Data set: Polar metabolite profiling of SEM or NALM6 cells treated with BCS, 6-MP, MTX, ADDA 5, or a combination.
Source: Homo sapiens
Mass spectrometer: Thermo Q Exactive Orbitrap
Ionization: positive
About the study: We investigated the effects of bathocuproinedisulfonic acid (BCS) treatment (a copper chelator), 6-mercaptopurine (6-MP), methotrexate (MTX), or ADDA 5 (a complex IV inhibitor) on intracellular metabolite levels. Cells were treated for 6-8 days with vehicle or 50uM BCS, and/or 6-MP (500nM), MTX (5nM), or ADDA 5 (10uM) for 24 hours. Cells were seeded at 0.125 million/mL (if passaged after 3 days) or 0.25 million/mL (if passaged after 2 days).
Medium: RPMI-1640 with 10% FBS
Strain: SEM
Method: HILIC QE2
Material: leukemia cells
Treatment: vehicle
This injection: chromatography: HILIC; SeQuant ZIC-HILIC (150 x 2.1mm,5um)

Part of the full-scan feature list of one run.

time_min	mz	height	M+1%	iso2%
5.88	132.102	2.5e7	7	-
5.88	139.119	1.8e7	-	-
5.88	86.096	1.1e7	5	-
5.88	92.110	7.2e6	-	-
5.88	287.087	5.4e6	11	-
5.88	120.066	4.0e6	-	-
5.88	148.060	2.3e6	-	-
5.90	438.059	7.1e6	19	4
5.90	118.086	6.4e6	5	-
5.90	301.048	5.2e6	12	4
5.90	185.092	4.6e6	9	-
5.90	192.087	4.2e6	7	-
5.90	263.076	2.9e6	11	-
5.90	231.097	2.6e6	-	-
5.90	245.065	2.3e6	8	-
5.90	364.989	1.9e6	11	-
5.90	814.932	1.8e6	38	24
5.93	85.076	2.5e7	-	-
5.93	101.071	9.9e6	-	-
5.93	149.082	3.8e6	-	-
5.93	126.102	3.1e6	-	-
5.93	142.097	3.0e6	-	-
5.93	87.092	2.1e6	-	-
5.95	122.071	3.9e6	-	-
6.02	85.076	4.4e6	-	-
6.05	132.102	1.0e7	-	-
6.05	139.119	7.9e6	-	-
6.05	120.066	6.5e6	-	-
6.05	102.055	5.2e6	-	-
6.07	124.087	1.9e8	7	-
6.07	98.071	3.8e7	-	-
6.07	101.071	1.1e7	4	-
6.07	140.082	6.4e6	-	-
6.07	142.097	3.3e6	-	-
6.07	137.082	3.1e6	-	-
6.07	87.092	2.1e6	-	-
6.07	103.087	2.0e6	-	-
6.07	99.055	2.0e6	-	-
6.07	97.076	1.9e6	-	-
6.07	119.082	1.7e6	-	-
6.17	125.090	7.3e6	-	-
6.20	101.071	4.7e6	-	-
6.20	132.102	3.7e6	6	-
6.22	203.103	1.6e7	8	12
6.22	138.049	9.8e6	-	-
6.22	133.032	4.1e6	5	-
6.22	188.071	4.1e6	12	13
6.22	199.108	2.9e6	-	-
6.22	139.119	2.7e6	-	-
6.22	192.050	2.3e6	-	-
6.22	196.060	2.1e6	8	-
6.22	814.932	1.9e6	33	-
6.27	102.055	2.1e7	-	-
6.29	156.072	2.9e7	-	-
6.29	120.066	2.1e7	-	-
6.29	150.058	1.1e7	6	5
6.29	90.055	3.1e6	-	-
6.29	109.063	2.8e6	-	-
6.32	102.055	3.8e7	-	-
6.37	83.060	2.1e6	-	-
6.39	124.087	1.9e8	7	-
6.39	81.045	2.6e6	-	-
6.42	141.066	4.7e6	-	-
6.47	120.066	2.3e7	4	-
6.49	102.055	3.1e7	6	-
6.49	141.066	1.2e7	6	-
6.49	222.097	3.3e6	9	-
6.52	214.071	3.2e6	10	-
6.52	418.961	2.8e6	15	9
6.56	124.087	1.6e8	7	-
6.56	98.071	3.3e7	-	-
6.56	140.082	3.2e6	-	-
6.56	81.045	2.1e6	-	-
6.56	163.098	2.0e6	-	-
6.56	122.071	1.7e6	-	-
6.66	140.082	3.0e6	-	-
6.69	124.087	1.2e8	-	-
6.69	85.076	2.8e6	-	-
6.74	102.055	1.8e7	-	-
6.74	232.081	4.1e6	9	7
6.79	102.055	1.2e7	-	-
6.79	124.087	6.9e6	-	-
6.83	120.066	9.3e6	-	-
6.91	124.087	6.1e7	7	-
6.91	98.071	2.1e7	-	-
7.01	158.154	1.7e6	9	-
7.08	222.097	4.7e6	8	5
7.08	124.100	3.2e6	-	-
7.13	120.065	4.9e7	5	1
7.13	118.086	4.5e6	6	-
7.13	191.103	3.0e6	7	-
7.13	84.044	1.9e6	5	-
7.20	287.087	6.7e6	14	-
7.23	116.071	1.2e8	0	-
7.23	122.084	2.9e7	-	-
7.23	139.050	8.8e6	-	-
7.23	117.074	6.5e6	-	-
7.23	273.071	3.1e6	8	-
7.23	282.083	2.8e6	9	-
7.23	245.076	2.3e6	10	-
7.23	358.124	2.1e6	13	-
7.23	271.092	2.0e6	13	-
7.23	75.076	1.8e6	-	-
7.28	124.087	9.3e7	-	-
7.30	70.065	3.0e6	8	-
7.30	109.040	1.8e6	-	-
7.33	157.061	2.0e7	6	-
7.33	257.076	1.6e7	11	1
7.33	275.087	1.6e7	11	2
7.33	139.050	1.0e7	7	-
7.33	229.082	6.6e6	10	-
7.33	276.071	6.3e6	11	-
7.33	303.082	4.0e6	13	-
7.33	127.050	3.5e6	-	-
7.33	387.103	2.8e6	23	-
7.33	192.050	2.6e6	-	-
7.33	167.081	2.5e6	7	-
7.33	306.081	2.1e6	13	-
7.33	289.102	1.9e6	12	-
7.33	452.075	1.7e6	-	-
7.40	378.139	4.5e6	15	-
7.42	382.134	3.5e6	15	4
7.45	247.092	5.4e6	10	-
7.45	191.102	3.8e6	-	-
7.45	322.076	2.6e6	13	-
7.47	220.081	1.7e6	-	-
7.50	263.076	5.7e7	11	2
7.50	245.065	3.1e7	11	1
7.50	115.039	5.0e6	5	-
7.50	192.087	2.9e6	7	-
7.50	187.071	2.9e6	7	-
7.52	192.108	1.9e7	-	-
7.52	256.092	1.6e7	10	1
7.52	182.081	1.0e7	9	-
7.52	145.100	7.0e6	-	-
7.52	174.085	6.2e6	-	-
7.52	136.076	5.1e6	9	-
7.52	165.055	3.4e6	9	-
7.52	454.177	2.7e6	12	-
7.52	127.076	2.3e6	-	-
7.52	212.103	2.1e6	11	-
7.52	219.097	2.0e6	-	-
7.52	123.044	1.9e6	8	-
7.55	285.058	4.4e6	9	-
7.55	130.068	3.4e6	-	-
7.57	227.055	1.7e6	-	-
7.62	189.087	1.3e7	8	-
7.62	171.076	6.1e6	7	-
7.62	217.082	3.6e6	-	-
7.62	202.071	1.8e6	-	-
7.62	153.066	1.8e6	7	-
7.64	292.102	2.8e6	12	-
7.67	201.051	1.7e6	-	-
7.72	162.112	6.5e6	7	-
7.72	430.091	1.8e6	-	-
7.77	124.087	7.6e7	-	-
7.82	250.092	7.2e6	-	-
7.82	278.086	5.8e6	11	-
7.82	208.045	3.5e6	-	-
7.82	190.035	2.7e6	7	-
7.82	304.066	2.2e6	12	-
7.82	307.065	2.1e6	13	-
7.84	156.029	3.9e6	8	-
7.84	318.079	1.9e6	12	-
7.86	230.027	6.6e6	7	-
7.86	230.113	2.5e6	10	-
7.89	274.103	9.5e6	10	2
7.91	248.076	2.1e6	10	-
7.96	229.082	5.0e6	10	-
7.96	173.056	1.8e6	-	-
7.99	162.076	1.8e6	8	-
8.01	232.081	3.5e6	10	-
8.04	249.108	1.1e7	9	1
8.04	261.108	4.1e6	12	-
8.04	351.043	2.9e6	13	-
8.06	329.061	6.9e6	14	3
8.11	166.053	1.1e7	5	-
8.11	256.045	2.3e6	12	-
8.16	214.071	1.7e6	10	-
8.18	225.048	3.5e6	7	-
8.21	203.066	9.3e7	7	1
8.21	185.056	5.9e7	8	1
8.21	167.045	3.2e7	9	1
8.21	137.035	2.7e7	7	1
8.21	121.040	2.7e6	10	-
8.21	139.050	2.6e6	7	-
8.23	155.045	7.2e6	7	-
8.23	187.071	5.2e6	7	-
8.23	247.092	3.7e6	-	-
8.26	235.092	5.6e6	9	-
8.28	178.071	6.9e6	6	-
8.28	247.057	5.5e6	6	4
8.30	323.012	7.7e6	7	8
8.30	319.005	4.4e6	10	9
8.33	217.082	1.1e7	8	-
8.35	192.050	8.3e7	7	1
8.40	359.071	2.9e6	16	-
8.45	202.035	1.9e7	8	1
8.50	257.076	6.8e6	11	-
8.52	165.087	1.5e7	7	-
8.52	304.066	5.8e6	12	-
8.52	319.077	3.3e6	11	-
8.55	219.097	1.2e7	9	-
8.55	232.043	3.1e6	7	-
8.55	322.076	3.1e6	13	-
8.55	148.060	2.9e6	6	-
8.55	263.087	2.7e6	9	-
8.55	238.092	2.7e6	10	-
8.55	276.071	2.7e6	12	-
8.57	201.087	3.9e6	8	-
8.57	294.081	3.9e6	11	-
8.60	166.071	2.2e6	-	-
8.62	293.097	4.4e6	11	-
8.62	116.071	3.1e6	-	-
8.62	194.066	2.7e6	-	-
8.62	147.029	2.6e6	-	-
8.62	231.097	2.3e6	-	-
8.65	212.095	1.4e7	9	5
8.65	174.040	7.0e6	7	-
8.65	713.065	3.4e6	8	88
8.65	711.068	2.9e6	-	-
8.65	338.050	2.2e6	-	-
8.65	132.076	1.9e6	-	-
8.65	717.059	1.8e6	-	-
8.65	340.047	1.8e6	-	-
8.67	203.066	9.8e7	7	1
8.67	185.056	3.1e7	8	1
8.67	120.065	2.6e7	4	-
8.67	167.045	1.2e7	8	-
8.67	102.055	7.4e6	4	-
8.67	74.060	2.6e6	-	-
8.67	197.056	2.3e6	9	-
8.69	132.065	1.4e8	0	1
8.69	233.077	2.2e7	9	1
8.69	125.076	1.2e7	-	-
8.69	215.066	9.1e6	9	-
8.69	133.069	7.9e6	10	-
8.69	86.060	5.0e6	-	-
8.69	225.048	4.1e6	8	-
8.69	107.065	2.3e6	-	-
8.69	78.067	2.1e6	-	-
8.77	441.162	2.8e7	23	3
8.79	132.076	6.6e6	5	-
8.82	258.110	1.7e8	9	1
8.87	104.107	8.0e6	5	-
8.87	156.077	6.8e6	6	-
8.89	94.062	3.6e6	-	-
8.89	118.079	2.9e6	-	-
8.96	430.108	3.1e6	18	4
8.96	323.094	2.0e6	6	-
8.99	345.056	8.3e6	13	-
8.99	367.038	2.9e6	14	-
8.99	268.102	2.1e6	-	-
9.01	170.058	7.5e6	4	-
9.01	348.070	2.2e6	10	-
9.04	84.044	5.8e6	-	-
9.06	171.076	2.6e6	-	-
9.06	146.092	2.2e6	-	-
9.11	249.108	6.8e6	10	2
9.14	664.115	1.2e7	25	6
9.16	131.053	2.3e7	3	-
9.18	126.022	7.6e6	3	4
9.18	147.084	2.2e6	-	-
9.21	130.050	4.0e8	6	1
9.21	101.071	9.6e6	4	-
9.21	171.076	9.3e6	11	-
9.23	147.076	3.5e8	6	1
9.23	84.044	2.8e7	4	-
9.23	232.081	2.6e6	7	-
9.26	148.073	2.8e6	8	-
9.28	147.081	1.8e6	-	-
9.31	233.076	9.8e6	9	-
9.35	177.039	6.4e6	6	14
9.35	361.056	5.7e6	-	-
9.38	116.034	3.4e6	-	-
9.38	141.018	2.0e6	-	-
9.40	133.061	6.8e7	4	1
9.40	263.087	6.2e7	10	1
9.40	87.055	7.6e6	3	-
9.40	215.066	1.7e6	12	-
9.43	333.086	1.9e7	11	4
9.43	245.076	9.3e6	8	-
9.43	383.038	3.8e6	13	-
9.45	347.071	8.7e6	13	3
9.45	191.066	7.4e6	6	-
9.45	329.061	6.1e6	14	3
9.45	106.050	5.7e6	-	-
9.45	257.076	5.4e6	11	-
9.45	336.090	3.3e6	11	-
9.45	321.092	2.4e6	-	-
9.45	210.061	2.1e6	-	-
9.48	294.081	8.5e6	11	2
9.48	250.092	5.5e6	10	-
9.48	224.076	3.0e6	10	-
9.48	276.071	2.6e6	11	-
9.48	104.071	1.9e6	-	-
9.50	162.076	7.4e6	-	-
9.57	84.044	2.2e7	5	-
9.60	148.060	2.4e8	6	1
9.60	102.055	1.9e7	5	-
9.62	84.044	2.4e7	4	-
9.62	125.000	4.4e6	-	-
9.62	154.074	4.1e6	-	-
9.62	144.066	2.2e6	7	-
9.65	162.076	1.5e7	8	-
9.65	180.087	4.7e6	10	-
9.70	184.073	7.1e8	6	1
9.70	125.000	6.0e6	3	-
9.72	367.139	4.7e7	11	2
9.72	206.055	3.6e6	-	-
9.74	399.144	6.3e6	17	5
9.74	185.071	2.2e6	-	-
9.79	184.067	4.2e6	-	-
9.79	350.071	2.3e6	-	-
9.82	262.050	7.2e6	-	-
9.84	263.087	8.6e6	11	2
9.87	134.045	8.0e6	5	-
9.87	688.133	4.1e6	27	12
9.92	505.069	6.2e7	20	8
9.92	508.073	1.0e7	19	8
9.92	131.118	2.9e6	-	-
9.94	419.081	2.3e6	20	5
9.99	477.080	2.4e7	19	3
9.99	196.060	3.5e6	10	-
9.99	329.061	2.7e6	13	5
10.01	321.092	8.5e6	13	3
10.01	459.070	7.2e6	19	4
10.01	275.087	4.4e6	12	-
10.09	250.092	1.0e7	10	2
10.09	118.086	2.7e6	-	-
10.11	428.036	4.2e6	13	-
10.18	230.066	2.3e6	9	-
10.21	320.108	5.4e6	11	3
10.21	102.055	3.4e6	-	-
10.23	166.071	2.8e8	6	1
10.23	120.066	9.7e6	5	-
10.23	608.088	5.0e6	19	7
10.23	204.087	2.1e6	10	-
10.28	102.055	3.3e6	-	-
10.33	293.097	1.2e7	11	2
10.35	294.081	1.7e6	14	-
10.38	210.061	1.2e7	7	1
10.38	192.050	1.0e7	6	-
10.38	233.027	5.3e6	6	-
10.38	322.076	2.0e6	12	-
10.38	231.097	1.8e6	11	-
10.40	191.066	6.3e6	7	-
10.40	329.061	3.1e6	15	-
10.40	174.040	2.9e6	9	-
10.43	350.071	6.6e6	13	3
10.43	332.061	2.4e6	14	-
10.43	390.064	2.4e6	17	-
10.45	291.082	3.4e6	12	-
10.48	244.045	2.2e6	9	-
10.50	204.050	5.7e6	7	-
10.52	231.011	8.7e6	8	-
10.57	314.108	2.9e6	10	-
10.62	263.123	3.6e6	10	-
10.85	347.072	7.6e6	12	3
10.85	369.053	3.8e6	13	3
10.90	489.085	2.0e6	16	-
10.95	391.098	3.1e6	15	8
11.02	340.087	1.1e7	12	3
11.04	313.066	2.0e6	14	-
11.07	210.061	1.5e7	7	1
11.12	508.003	2.0e7	12	3
11.12	737.993	3.8e6	33	17
11.14	529.971	7.8e6	24	16
11.14	231.011	2.9e6	-	-
11.14	405.009	2.9e6	12	3
11.14	570.998	2.5e6	25	16
11.14	226.056	2.1e6	6	-
11.17	365.082	1.1e7	14	2
11.24	136.062	2.3e6	6	-
11.36	134.045	2.8e6	4	-
11.36	177.051	2.3e6	5	-
11.41	247.056	3.3e6	9	-
11.54	305.097	3.2e6	12	-
11.54	327.079	2.1e6	12	-
11.59	190.035	3.2e6	6	-
11.59	225.072	2.5e6	6	-
11.59	229.045	2.2e6	9	-
11.59	208.045	2.0e6	8	-
11.73	377.082	1.7e6	13	6
11.81	364.098	1.2e7	13	-
11.88	247.056	4.3e6	8	-
11.91	307.077	4.3e6	11	2
11.93	123.040	1.8e6	12	14
11.96	180.087	1.1e7	7	1
11.96	162.076	9.6e6	6	-
11.98	366.066	6.6e6	14	3
12.01	322.076	3.4e6	12	2
12.21	484.975	3.3e6	10	3
12.26	364.098	4.0e6	13	-
12.33	307.077	1.8e6	11	-
13.24	408.113	3.3e6	16	4
13.27	363.055	3.3e6	14	3
13.29	385.037	2.3e6	15	3
13.96	367.134	2.2e6	16	2
13.96	304.066	1.9e6	12	2
